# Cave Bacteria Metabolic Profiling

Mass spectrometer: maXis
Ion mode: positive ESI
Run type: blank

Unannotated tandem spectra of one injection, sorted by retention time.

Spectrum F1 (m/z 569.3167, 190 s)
119.0907[13];148.9654[13];158.0823[13];164.9176[12];168.1008[11];175.1182[12];185.1052[15];196.8557[12];226.9478[14];257.1662[13];283.2783[12];285.1968[13];312.3365[11];319.1889[13];365.0027[12];391.1345[13];397.3026[13];470.3635[12];475.3170[12];485.3718[13];523.4457[12];525.4595[13];528.4104[13];529.2515[13];566.6710[12];567.2881[12];567.4630[28];569.3174[100]

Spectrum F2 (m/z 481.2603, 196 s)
95.0893[12];104.9671[7];107.0856[8];140.0765[7];158.0993[7];179.0112[8];182.0077[8];184.8868[8];185.0912[7];185.9414[8];202.0344[8];202.9934[8];208.2092[8];214.9809[7];259.0817[8];266.1296[9];272.1264[8];278.8901[8];287.1700[19];288.7993[7];301.2021[9];342.1227[8];353.3463[8];376.7690[7];392.0457[8];434.8629[12];479.2344[9];481.2600[100]

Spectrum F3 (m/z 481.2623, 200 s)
105.0691[8];110.1038[8];119.9532[7];140.0155[8];161.0147[6];163.1429[6];172.0981[6];173.0042[7];181.1561[6];184.8833[7];193.0206[6];222.8571[7];229.9304[8];244.2748[9];245.9241[6];253.2536[7];265.0511[7];282.7812[6];287.1922[7];288.8840[7];290.8029[8];291.9429[7];340.3862[6];343.3043[8];416.7103[7];441.2914[6];479.2594[7];481.2621[100]

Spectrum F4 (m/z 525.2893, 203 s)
166.9995[7];186.0094[8];188.1139[11];193.9963[7];198.0820[10];223.2493[8];232.1151[7];266.8182[7];278.7879[7];296.8102[8];297.1013[7];301.1339[7];320.2268[8];320.8069[8];374.4470[8];399.8069[8];401.0877[8];418.7342[7];444.4839[7];459.4857[8];477.4654[11];483.3926[15];488.3719[7];522.5982[19];522.6554[8];523.2650[17];523.4597[11];525.2883[100]

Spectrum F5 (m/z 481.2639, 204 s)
107.0940[10];147.1126[10];151.0810[11];151.9471[11];171.9314[10];172.1008[9];181.0465[10];198.8771[12];203.8981[10];209.1945[9];211.2119[11];234.9247[9];254.0961[16];257.0703[9];262.1081[9];267.2792[10];291.8513[11];317.2348[9];344.7903[10];352.8015[9];373.7213[9];379.2314[10];382.7777[9];397.2390[14];445.3345[9];446.4384[13];461.4046[9];481.2629[100]

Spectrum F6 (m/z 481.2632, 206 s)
95.0914[15];118.9799[7];128.9710[9];140.1520[7];156.8897[7];167.0353[8];169.1589[10];186.1125[13];195.2356[7];211.2061[7];226.1065[10];232.8938[7];251.8921[7];268.0011[9];278.1375[7];287.1831[13];319.8033[7];336.7762[8];359.7313[10];363.7577[10];387.0168[9];414.1338[9];424.2143[10];428.7010[7];433.4388[8];438.4944[8];461.4194[9];481.2649[100]

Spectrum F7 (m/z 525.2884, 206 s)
100.1285[9];109.1008[9];170.9995[8];184.8884[9];217.9966[8];224.9035[10];243.0524[9];247.9233[8];252.8774[11];285.9960[9];304.9781[8];317.3375[8];321.2196[9];356.9581[9];397.0211[8];414.8141[9];431.7479[11];460.8001[11];470.7298[10];483.3831[12];484.4039[8];489.4570[12];495.7349[8];521.2470[9];522.5928[23];523.4389[11];523.5964[15];525.2880[100]

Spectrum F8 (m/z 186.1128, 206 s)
98.9615[21];99.9672[10];100.9562[9];112.9820[9];114.9428[12];116.9702[100];116.9978[9];117.9792[28];118.9673[21];119.9729[8];120.9372[8];120.9612[11];124.0989[13];126.9699[37];127.9786[9];128.9641[14];129.9662[9];130.9356[9];137.9626[9];139.9944[10];140.9509[8];141.9817[11];143.9592[9];145.9023[12];164.1347[11];168.8669[9];186.1098[9]

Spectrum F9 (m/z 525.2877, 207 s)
115.1261[8];120.9612[7];135.0872[7];153.0935[10];157.0266[8];173.0985[8];184.8871[9];217.0349[8];220.1856[9];224.9064[7];229.0751[8];254.1084[8];298.9598[9];300.0823[8];300.8334[8];303.1478[8];315.2163[8];323.0997[9];323.1283[8];367.2919[10];404.8259[10];437.0548[9];483.3917[8];495.8985[8];522.5979[12];523.2671[12];523.4288[8];525.2884[100]

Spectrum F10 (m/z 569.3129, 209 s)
122.0305[11];135.9667[13];151.0346[11];161.1005[10];181.0519[10];186.1125[11];212.0853[13];221.1335[10];232.9000[10];254.0997[10];256.8856[10];279.9638[14];284.2943[9];284.8283[9];312.2519[11];317.2419[10];351.7980[12];369.1497[12];409.7484[12];419.7269[10];434.7062[12];461.7677[10];486.6685[11];497.8262[10];510.9059[11];518.6768[10];530.6192[9];569.3146[100]

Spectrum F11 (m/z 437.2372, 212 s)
121.1034[9];153.0346[10];161.0652[12];172.9521[8];177.0075[16];186.9895[10];208.0261[12];208.0806[12];220.0678[9];264.2009[10];278.1740[10];286.8169[10];289.1648[9];293.0242[10];302.0623[9];304.0139[9];310.2180[10];313.1624[10];315.0401[9];322.7856[10];324.9427[10];333.1638[9];334.0351[9];341.2378[9];363.8754[9];372.7615[10];413.1920[11];437.2371[100]

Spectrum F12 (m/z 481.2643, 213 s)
111.1157[8];146.0561[7];172.0946[8];184.8888[9];186.1152[7];191.9996[9];206.1182[7];262.3206[10];268.1151[7];284.8878[7];287.1739[7];296.9264[7];300.1445[6];311.0729[7];319.0822[10];330.3253[8];344.9344[7];350.8107[6];368.8519[7];377.4260[8];382.8012[8];393.9734[6];394.8854[8];420.8109[7];445.0536[6];457.7102[6];479.2569[7];481.2622[100]

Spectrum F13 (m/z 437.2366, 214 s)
138.0140[15];154.1333[13];157.8972[16];171.0255[12];172.0930[13];184.0869[16];189.2058[12];207.9974[13];215.0366[12];239.1141[11];243.0927[11];262.8649[11];276.7932[12];285.1394[11];295.2025[12];309.9624[14];319.8601[12];327.2363[17];333.9987[14];338.6795[11];347.1899[15];355.1989[22];390.9843[15];391.2084[13];414.6801[12];435.2259[13];435.4898[13];437.2381[100]

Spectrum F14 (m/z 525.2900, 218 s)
128.9597[7];138.9684[7];159.9747[9];172.0904[7];172.1139[7];203.9606[8];207.9830[8];228.8948[8];251.2017[7];266.9186[8];273.0885[7];288.9889[8];313.1658[12];336.1965[7];336.8419[8];346.9752[7];371.1665[10];377.3872[8];381.7168[7];396.9142[7];401.6966[7];405.2462[7];408.8073[8];464.1156[7];522.5988[9];523.2710[18];523.6019[9];525.2886[100]

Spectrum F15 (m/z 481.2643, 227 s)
153.0863[11];158.8892[10];172.0983[19];172.8763[14];174.9235[11];174.9840[12];188.9204[17];189.0665[10];203.1383[15];203.8926[11];214.9202[12];224.9334[20];229.9517[11];236.9400[10];252.8744[12];268.1119[10];274.8291[12];285.1830[11];314.3808[10];341.4105[11];344.9530[11];375.9446[13];390.4345[12];422.1295[11];433.2943[12];464.2572[12];471.8259[15];481.2631[100]

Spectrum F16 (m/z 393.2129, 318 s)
125.0059[9];129.9681[8];138.9657[8];141.9576[8];142.9969[10];149.0245[16];179.0270[8];194.9214[9];217.8622[9];221.0502[9];230.0595[10];231.1099[8];241.0971[8];301.1742[8];321.1903[8];327.1543[8];328.1677[14];329.1737[19];335.0922[8];335.1941[9];347.1870[9];354.1535[11];355.1979[12];359.9604[8];365.1001[8];369.2060[8];391.2231[9];393.2076[100]

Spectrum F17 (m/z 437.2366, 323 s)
123.1065[6];140.0154[5];141.9576[14];142.0052[5];158.9629[5];186.0662[5];210.0520[5];229.0610[5];251.1290[5];257.1465[5];276.0658[5];280.8722[5];280.9455[6];288.9886[5];295.1919[5];297.0561[6];302.0513[6];311.8337[6];312.8208[5];313.9257[6];319.2080[7];322.0321[5];340.1000[5];347.2044[6];361.2708[5];393.1786[5];435.2280[5];437.2352[100]

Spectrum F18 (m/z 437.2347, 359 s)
105.0569[9];141.9603[12];158.0795[9];159.9746[13];165.0859[11];170.0831[10];184.0220[9];205.0549[10];205.0919[12];212.0801[10];229.1112[10];245.9927[11];253.1217[9];255.0599[10];257.1053[10];303.0405[10];303.1132[18];309.0844[14];324.9747[12];327.2262[9];329.0762[10];335.0128[10];335.1984[10];347.1935[11];373.1244[12];375.1660[11];397.0328[9];437.2339[100]

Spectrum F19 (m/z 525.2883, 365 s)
133.0986[11];172.0996[17];184.0533[10];211.0680[11];217.0323[11];222.9523[10];231.0502[11];245.0567[8];249.1375[9];254.1119[10];261.0473[9];280.0804[8];281.0326[10];295.1207[10];301.1510[9];338.1093[11];341.0911[8];367.0139[10];369.3943[11];371.2189[9];385.0331[9];410.2759[11];431.1619[9];447.1404[9];450.2647[8];484.2468[9];522.2368[11];525.2867[100]

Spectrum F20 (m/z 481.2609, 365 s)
139.1139[10];140.0133[13];147.0717[10];147.9940[10];158.9632[12];172.0951[15];173.0515[10];173.1142[14];216.9181[11];217.0440[11];226.0707[10];226.1066[10];240.0835[10];267.1591[10];269.1382[10];283.0858[11];297.2622[12];311.1922[10];314.9979[10];319.1107[11];320.8708[11];327.8733[10];335.8761[10];378.0326[10];400.0532[10];435.2661[12];443.1527[11];481.2649[100]

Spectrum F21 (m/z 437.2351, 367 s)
124.8996[12];127.9841[10];142.0243[12];145.0919[9];150.1101[10];159.0658[10];165.0119[13];167.0122[10];172.0952[10];178.9610[10];188.8751[9];200.0196[11];219.0603[12];228.1015[10];231.8605[10];246.0707[10];256.1182[10];259.1045[9];275.9901[10];285.1360[12];298.9231[12];321.1305[10];337.0389[10];345.2407[14];349.2226[12];381.1965[10];415.3198[11];437.2357[100]

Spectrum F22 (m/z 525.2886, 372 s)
127.9436[8];135.0018[9];147.0499[9];158.0796[8];167.0071[8];169.9484[8];172.0956[8];186.1125[10];191.9417[9];216.9208[8];222.0804[8];223.0652[8];249.1148[8];253.0450[8];287.1569[9];297.2175[8];300.9715[8];308.8819[8];317.1357[8];333.1491[9];352.8053[9];353.2040[8];356.8792[9];370.1347[9];371.1229[8];418.9941[9];523.3227[8];525.2888[100]

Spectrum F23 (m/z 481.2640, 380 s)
98.9760[7];152.9975[7];160.0022[7];164.9275[8];172.0960[13];176.9164[7];176.9825[7];200.9820[11];214.0406[7];220.9323[7];224.0782[7];239.9291[11];240.0738[7];253.2565[7];254.0996[12];275.1813[8];298.1706[9];299.0499[7];304.1209[8];307.1651[7];327.1891[7];335.0708[7];349.9655[9];413.1832[8];435.4557[7];436.2653[7];464.1150[7];481.2646[100]

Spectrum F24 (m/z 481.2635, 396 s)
97.0611[8];104.9672[8];120.0860[8];125.9167[9];149.1348[8];151.1394[8];156.0019[8];158.1119[8];175.0320[8];177.1597[8];186.1149[8];186.9619[8];198.9665[7];200.9594[8];215.0334[8];273.0749[8];291.2366[9];298.9811[8];301.1876[9];325.8636[9];361.1119[10];361.8980[8];372.1647[9];393.3141[9];394.3634[8];461.4312[9];479.4388[8];481.2620[100]

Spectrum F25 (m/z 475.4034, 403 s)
104.9814[21];111.1134[13];121.0146[83];123.1130[13];133.0914[14];135.0039[13];137.0083[50];153.0027[26];155.0184[16];171.0118[40];173.0092[14];194.8939[14];205.1041[19];223.1198[40];224.1585[17];228.9967[13];231.9147[13];239.1155[35];241.1091[14];333.2793[14];337.2289[16];361.3537[14];391.3023[26];429.3673[14];441.3827[13];460.3797[15];473.4308[100];475.4047[42]

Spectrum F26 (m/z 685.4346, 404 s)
123.1152[10];153.0933[9];172.0976[26];240.0809[15];242.0830[9];251.1257[9];259.0946[12];274.1501[9];274.8615[9];282.3098[9];293.2074[9];294.2499[14];294.9254[9];311.2920[9];312.3006[30];316.2084[9];330.8958[9];341.2629[16];401.2778[10];595.4843[9];595.6201[11];597.5233[9];639.4026[9];639.5032[9];665.4479[9];683.5280[9];683.6323[9];685.4326[100]

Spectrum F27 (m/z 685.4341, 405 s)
172.0944[17];203.0292[8];213.1170[8];248.9917[9];253.8772[9];262.1756[8];285.2334[9];297.2767[8];301.1415[10];325.2221[10];343.2234[11];357.2349[8];361.3164[10];369.9482[8];378.2681[8];379.2584[9];447.3712[8];456.3501[15];459.4312[11];517.4097[8];551.2233[10];581.5730[13];637.5099[8];639.5370[12];651.5389[9];683.3689[8];683.5521[11];685.4333[100]

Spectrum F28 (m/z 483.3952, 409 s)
64.0573[9];109.1089[11];113.1002[10];123.1138[10];139.1122[10];162.9042[12];172.0938[12];175.0678[10];183.0712[10];193.1523[11];213.1516[12];254.0955[11];259.0833[9];279.1989[9];279.2919[9];287.1761[17];301.1829[12];305.1601[11];346.2456[14];391.2000[11];426.9489[10];438.4685[9];455.2165[9];458.1475[9];481.2579[100];481.3362[10];481.3706[9];483.3987[21]

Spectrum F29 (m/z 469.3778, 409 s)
91.0528[8];98.1038[8];121.0966[8];128.0964[7];137.0952[11];165.0959[8];165.1726[9];173.0981[7];185.0128[8];189.0852[8];195.1437[7];196.9221[7];225.9089[8];228.9816[8];254.0911[8];257.1878[8];258.1451[8];287.1776[43];288.1719[19];333.2393[8];339.7919[8];352.2449[10];425.3362[8];435.4268[8];451.4446[17];466.5413[9];467.5504[13];469.3795[100]

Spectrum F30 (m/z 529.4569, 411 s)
95.0864[14];122.9599[15];135.1146[9];137.1300[11];155.1339[10];168.0357[9];189.0002[10];193.0197[10];226.1536[11];259.2509[12];275.2072[10];284.8198[9];344.2100[10];346.2525[9];347.8040[11];383.1928[12];392.3955[10];417.4034[11];473.4300[10];483.4077[12];485.4307[14];486.4302[14];487.3674[9];488.3722[10];526.2938[15];527.1113[9];527.4420[39];529.4578[100]

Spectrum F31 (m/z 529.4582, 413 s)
95.0235[9];142.9971[9];177.0856[8];184.8804[8];193.0832[8];193.1136[8];194.2035[9];229.1212[7];246.1172[8];249.1859[8];305.1671[19];310.9742[7];327.2241[8];335.2454[8];341.2923[8];369.4241[10];392.7033[8];429.4580[8];432.3836[7];485.0728[10];487.3726[10];488.3683[11];488.4761[9];494.8229[8];525.4477[8];526.2856[11];527.4407[25];529.4572[100]

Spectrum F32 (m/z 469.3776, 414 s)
104.9743[10];129.9772[10];140.0646[8];143.0017[9];151.1148[9];154.9954[9];160.9897[9];167.1480[9];172.0989[9];176.9849[8];185.8870[10];187.0107[9];192.1781[10];199.0252[11];205.2026[9];216.0283[8];240.0797[9];283.1685[8];287.1740[43];297.8717[8];322.0959[11];346.2305[8];385.3908[8];391.1917[9];398.3719[9];422.2299[8];466.5293[11];469.3771[100]

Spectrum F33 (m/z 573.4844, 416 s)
135.1146[11];175.0122[11];194.1506[12];196.0692[13];203.0696[11];213.2180[11];249.2546[11];254.8054[11];303.1471[20];343.2593[13];344.2610[17];459.4329[11];464.4441[11];513.3065[11];522.0170[11];525.4588[30];526.4662[16];527.4718[33];527.5587[11];528.4784[20];529.4540[19];531.4742[12];570.3098[17];570.5905[17];571.3112[11];571.3535[14];571.5084[71];573.4845[100]

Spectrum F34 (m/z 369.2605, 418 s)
116.9695[8];139.1157[10];143.0140[7];143.9850[10];146.0556[8];151.1465[7];155.0349[17];157.0312[7];160.9852[10];162.9978[9];175.1464[8];177.1700[9];184.8904[8];184.9152[11];185.0064[11];185.8842[8];186.8964[7];201.0154[8];205.0686[7];209.0990[7];227.1231[11];275.2039[8];304.9355[9];321.1767[9];322.2776[7];326.1646[8];327.2249[24];369.2594[100]

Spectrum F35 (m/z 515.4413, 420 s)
58.9405[14];137.1346[17];139.0898[8];149.1564[10];153.0045[10];159.9993[9];163.1120[8];171.0093[11];172.9252[10];232.7960[8];234.1232[8];247.1531[10];264.1191[9];273.1828[8];289.1086[8];291.2314[10];292.2682[8];369.1789[9];377.8533[10];469.4694[11];471.3789[9];471.4586[9];473.4229[8];478.2837[12];509.4853[8];513.4329[10];513.5449[8];515.4405[100]

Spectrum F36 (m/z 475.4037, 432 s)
121.0126[49];122.0102[19];137.0082[31];137.0351[12];138.0041[28];139.1178[12];147.1167[11];153.0023[46];154.0035[19];171.0118[22];175.1067[13];179.1464[13];184.8852[17];189.1202[12];207.2117[12];223.1210[20];224.1269[20];306.2834[11];391.2959[21];393.3208[13];409.3885[12];415.1519[12];431.4261[12];432.3864[12];432.4360[12];461.4281[23];473.4311[100];475.4032[60]

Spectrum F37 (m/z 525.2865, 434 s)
111.0776[8];123.1178[7];137.0113[8];150.1340[8];173.1384[10];179.0402[7];197.2232[7];241.0445[7];261.2151[8];267.2751[8];281.7652[10];287.1740[10];305.1699[13];305.2133[7];367.8054[7];371.9571[8];392.3561[8];452.1377[7];459.4263[10];483.3930[7];487.3797[11];503.3527[9];504.3477[7];522.5918[34];522.6837[8];523.4363[15];523.6013[10];525.2864[100]

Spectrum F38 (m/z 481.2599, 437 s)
118.9208[7];121.0962[8];123.1201[9];132.9191[7];135.0450[7];145.0984[8];152.1155[7];155.1115[9];164.9218[9];173.0453[8];175.0304[7];178.0200[8];179.0160[7];181.0456[7];219.1741[7];235.1490[7];247.0559[7];249.1192[8];287.0916[7];296.3052[7];301.1899[8];350.8015[7];429.3989[7];433.3995[7];461.4184[17];479.2433[7];479.2895[8];481.2597[100]

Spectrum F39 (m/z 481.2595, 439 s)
47.9152[8];113.0957[8];132.9879[9];153.1299[8];160.0118[9];172.9435[8];185.0069[7];194.9350[8];201.8955[10];205.8605[8];217.0342[8];217.8578[8];221.1592[9];295.8847[8];301.2910[9];305.1748[8];310.9138[10];335.8198[8];352.8038[8];359.3642[9];379.8262[8];397.7803[8];403.2023[8];424.7204[8];433.1640[9];477.8575[7];479.2498[12];481.2621[100]

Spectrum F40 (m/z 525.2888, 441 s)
109.1005[10];122.0368[8];172.0924[8];178.9260[9];179.1414[11];185.0073[8];229.0567[10];236.9790[8];262.9449[10];294.1747[9];305.1671[8];307.7887[9];327.9047[10];339.2240[9];344.1624[9];352.7186[9];364.7584[9];399.4280[8];422.7162[8];454.3429[8];455.0971[10];465.8291[9];480.8090[9];483.3969[10];489.4647[8];522.5907[12];523.5899[9];525.2877[100]

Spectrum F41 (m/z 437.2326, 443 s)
100.9530[12];109.1229[11];118.9684[12];131.9467[12];141.9832[13];155.0344[10];156.8887[11];183.1161[11];184.8885[12];187.9980[12];205.1164[12];211.0604[13];217.0513[11];229.0588[13];231.8924[12];257.2727[14];263.8829[11];282.8230[10];289.1189[12];293.7952[18];302.8381[12];304.8200[11];324.7722[12];349.1839[11];386.7720[11];395.1465[11];404.7516[13];437.2341[100]

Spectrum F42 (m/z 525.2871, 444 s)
94.8913[9];116.9476[9];137.0737[9];138.1346[10];145.0982[10];158.9596[10];184.8914[9];203.0066[9];213.2173[10];225.1764[9];226.9457[9];230.0346[9];254.0974[9];296.9484[10];298.8216[9];304.7784[9];305.1628[13];307.8538[9];331.1872[10];357.1925[11];388.8976[9];405.7039[9];463.1155[10];463.7060[10];487.3609[14];522.5850[11];523.2682[10];525.2855[100]

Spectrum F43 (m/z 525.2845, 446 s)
131.9650[8];163.0585[7];184.8899[9];186.0493[6];187.1163[6];187.1462[7];216.9201[7];228.9990[7];232.8321[6];239.9067[6];240.8344[6];258.8378[7];262.9475[7];282.1319[6];288.9268[7];300.2842[6];357.1405[6];371.2170[8];388.0755[6];416.7249[7];458.1418[8];478.9485[6];487.3623[16];519.2177[8];520.3552[6];522.5905[13];523.4149[9];525.2855[100]

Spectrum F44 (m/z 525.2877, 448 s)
118.9707[11];137.9223[8];141.9810[9];144.9883[8];152.0567[7];158.9648[7];164.1568[7];165.9803[7];169.0315[8];172.0974[15];175.1461[8];178.9628[7];182.8932[7];192.9804[8];234.0074[8];248.1664[8];269.0650[9];276.8183[8];278.8593[8];281.8148[9];370.7077[8];402.7072[8];448.8546[8];483.4108[8];491.4929[8];499.6660[9];522.5926[10];525.2854[100]

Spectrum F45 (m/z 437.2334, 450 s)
110.1074[10];115.9697[10];141.0210[11];143.0013[16];144.1040[11];158.9998[9];164.9217[13];172.0936[12];174.9933[12];188.9998[11];191.1814[10];207.0056[14];231.0519[10];234.0742[11];236.8896[10];250.9705[10];257.1040[10];257.8983[10];297.8194[10];299.0591[12];312.9109[10];330.9343[10];331.2056[9];334.2549[11];335.3351[10];336.9423[11];364.2716[12];437.2318[100]

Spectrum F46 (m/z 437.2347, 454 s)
101.0571[10];107.0503[11];131.0056[9];168.9644[9];176.9872[13];191.0991[10];214.0209[9];216.9111[9];218.9417[9];234.9571[9];246.9311[9];248.7837[9];249.0503[10];252.9237[8];262.0779[8];298.1490[12];299.9950[8];304.9629[10];313.1573[9];313.3720[12];327.2153[12];335.9436[9];337.8225[9];355.0250[9];366.1636[9];374.2639[9];375.7676[8];437.2338[100]

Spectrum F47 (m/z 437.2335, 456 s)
130.9830[10];137.0951[11];146.9917[12];159.0805[11];161.9954[12];172.1004[10];172.9097[11];178.0867[11];184.8914[13];186.9019[11];198.0700[11];204.0736[10];227.0514[12];243.2811[11];265.1638[13];273.0976[13];298.8742[11];300.9810[11];312.0684[10];318.8753[10];319.1664[10];325.0242[11];328.9709[12];330.8601[11];334.9066[12];366.8074[11];394.8565[10];437.2349[100]

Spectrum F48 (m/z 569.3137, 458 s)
157.0983[11];158.9625[11];162.9165[11];191.0030[12];201.0378[11];211.1100[11];212.0179[11];242.0267[11];252.7911[13];284.9336[11];291.0867[10];327.2278[10];327.8286[11];342.0336[12];344.8333[13];347.1330[10];358.8294[12];380.7890[10];397.8121[11];418.0165[11];418.4352[11];437.8641[11];453.1611[11];460.0033[11];474.8987[12];504.1302[11];540.1931[12];569.3129[100]

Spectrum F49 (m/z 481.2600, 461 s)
95.0833[8];131.0830[8];160.1954[8];167.0758[8];172.0983[17];174.8991[8];184.8881[8];186.1172[8];213.1279[8];216.9640[8];219.9026[9];254.0963[11];256.8559[8];270.8485[9];290.8867[8];332.3611[9];337.2823[8];348.7906[8];350.8391[8];358.8294[8];371.3667[8];388.7496[8];415.0793[9];434.0831[8];453.2370[9];458.2018[9];462.4453[9];481.2585[100]

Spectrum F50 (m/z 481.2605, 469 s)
90.9899[12];101.0570[16];158.1063[12];168.0766[15];168.9513[12];172.0942[12];182.8877[12];187.1679[15];194.9820[12];214.9163[18];225.9439[12];226.2129[12];231.8836[12];242.8249[12];250.9380[13];292.8627[13];303.1845[14];305.8832[12];307.3521[12];331.2128[22];331.7629[13];332.2120[12];369.9655[12];410.7326[16];418.3452[12];434.9692[16];459.1292[13];481.2579[100]

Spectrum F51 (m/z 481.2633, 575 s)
65.9354[11];129.0474[8];158.0967[10];166.9399[8];172.1212[12];173.0771[10];254.0995[11];261.0079[10];264.0386[9];265.9089[8];280.9484[8];297.0591[9];302.9603[10];310.1611[11];313.8267[8];315.1274[12];315.8830[9];322.2421[8];326.8832[11];328.1711[8];343.0090[9];349.9651[11];360.9205[8];363.8705[9];399.2253[9];416.8596[9];469.7714[9];481.2630[100]
